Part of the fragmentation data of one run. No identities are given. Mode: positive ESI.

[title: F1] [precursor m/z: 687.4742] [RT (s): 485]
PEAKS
{81.033, 95}
{99.081, 59}
{115.075, 59}
{117.091, 70}
{175.135, 95}
{185.117, 100}
{186.126, 72}
{214.136, 64}
{215.145, 80}
{233.176, 67}
{243.160, 64}
{273.190, 56}
{445.277, 70}
{684.433, 48}

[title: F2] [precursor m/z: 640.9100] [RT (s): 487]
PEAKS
{87.044, 46}
{200.119, 11}
{203.124, 10}
{258.164, 13}
{325.191, 13}
{326.200, 10}
{337.105, 39}
{617.417, 14}
{637.900, 9}
{637.938, 31}
{638.444, 29}
{638.599, 14}
{638.933, 11}
{640.914, 100}

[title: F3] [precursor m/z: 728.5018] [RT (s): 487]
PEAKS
{87.045, 9}
{184.074, 20}
{337.106, 8}
{339.293, 11}
{507.355, 6}
{621.407, 7}
{718.017, 6}
{724.611, 25}
{725.509, 11}
{725.616, 24}
{725.964, 8}
{726.031, 11}
{726.539, 16}
{728.499, 100}

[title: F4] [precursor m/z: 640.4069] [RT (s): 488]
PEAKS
{81.031, 8}
{87.044, 30}
{283.262, 11}
{284.268, 6}
{309.276, 9}
{325.201, 17}
{337.109, 19}
{338.107, 6}
{637.432, 7}
{637.590, 9}
{637.920, 21}
{638.438, 23}
{638.594, 6}
{640.415, 100}

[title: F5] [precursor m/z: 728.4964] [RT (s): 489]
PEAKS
{115.075, 3}
{117.091, 10}
{175.135, 10}
{186.128, 5}
{233.177, 5}
{244.167, 5}
{273.187, 5}
{302.209, 3}
{724.612, 7}
{724.963, 4}
{725.470, 4}
{726.023, 14}
{726.521, 17}
{728.497, 100}

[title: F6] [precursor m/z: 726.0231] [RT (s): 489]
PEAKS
{117.090, 76}
{175.133, 76}
{233.174, 42}
{337.104, 29}
{447.292, 42}
{593.330, 24}
{679.477, 26}
{717.500, 56}
{723.388, 83}
{723.480, 33}
{723.600, 85}
{724.409, 36}
{724.476, 63}
{726.019, 100}

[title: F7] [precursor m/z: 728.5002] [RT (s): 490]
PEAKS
{117.090, 4}
{175.133, 3}
{184.071, 3}
{215.147, 3}
{244.169, 2}
{273.188, 3}
{302.209, 2}
{339.296, 3}
{563.382, 3}
{679.459, 3}
{726.022, 17}
{726.175, 2}
{726.526, 12}
{728.500, 100}

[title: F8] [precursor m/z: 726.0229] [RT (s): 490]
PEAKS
{87.044, 19}
{99.082, 17}
{117.092, 54}
{175.135, 43}
{233.171, 15}
{302.208, 18}
{389.251, 22}
{505.333, 17}
{563.379, 18}
{723.391, 39}
{723.599, 44}
{724.046, 20}
{724.469, 32}
{726.022, 100}

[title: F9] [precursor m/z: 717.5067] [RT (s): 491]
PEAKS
{99.082, 19}
{115.073, 15}
{117.091, 100}
{157.124, 20}
{175.133, 39}
{186.123, 38}
{215.147, 49}
{233.172, 26}
{244.168, 22}
{273.187, 21}
{302.208, 18}
{313.205, 19}
{447.295, 17}
{505.346, 15}

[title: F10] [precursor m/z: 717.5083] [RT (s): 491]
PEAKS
{99.078, 46}
{117.091, 100}
{175.134, 100}
{186.123, 78}
{215.145, 89}
{233.174, 72}
{244.168, 77}
{273.189, 39}
{302.204, 31}
{389.251, 45}
{447.298, 54}
{563.369, 37}
{680.459, 32}
{717.499, 32}

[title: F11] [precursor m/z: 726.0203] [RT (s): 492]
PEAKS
{108.085, 21}
{117.091, 63}
{175.133, 63}
{186.126, 21}
{244.164, 32}
{273.187, 23}
{360.254, 23}
{505.334, 33}
{563.376, 23}
{723.388, 20}
{723.550, 24}
{723.589, 21}
{724.467, 60}
{726.020, 100}

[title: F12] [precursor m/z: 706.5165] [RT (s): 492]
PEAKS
{87.042, 16}
{99.080, 26}
{101.097, 19}
{108.086, 29}
{117.090, 77}
{166.131, 21}
{175.133, 100}
{204.155, 26}
{233.177, 51}
{365.136, 62}
{702.948, 18}
{703.528, 22}
{703.628, 24}
{704.639, 22}

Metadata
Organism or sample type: Homo sapiens
Instrument: maXis
Sample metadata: material: feces
Dataset: Danone fermentation study
Accession: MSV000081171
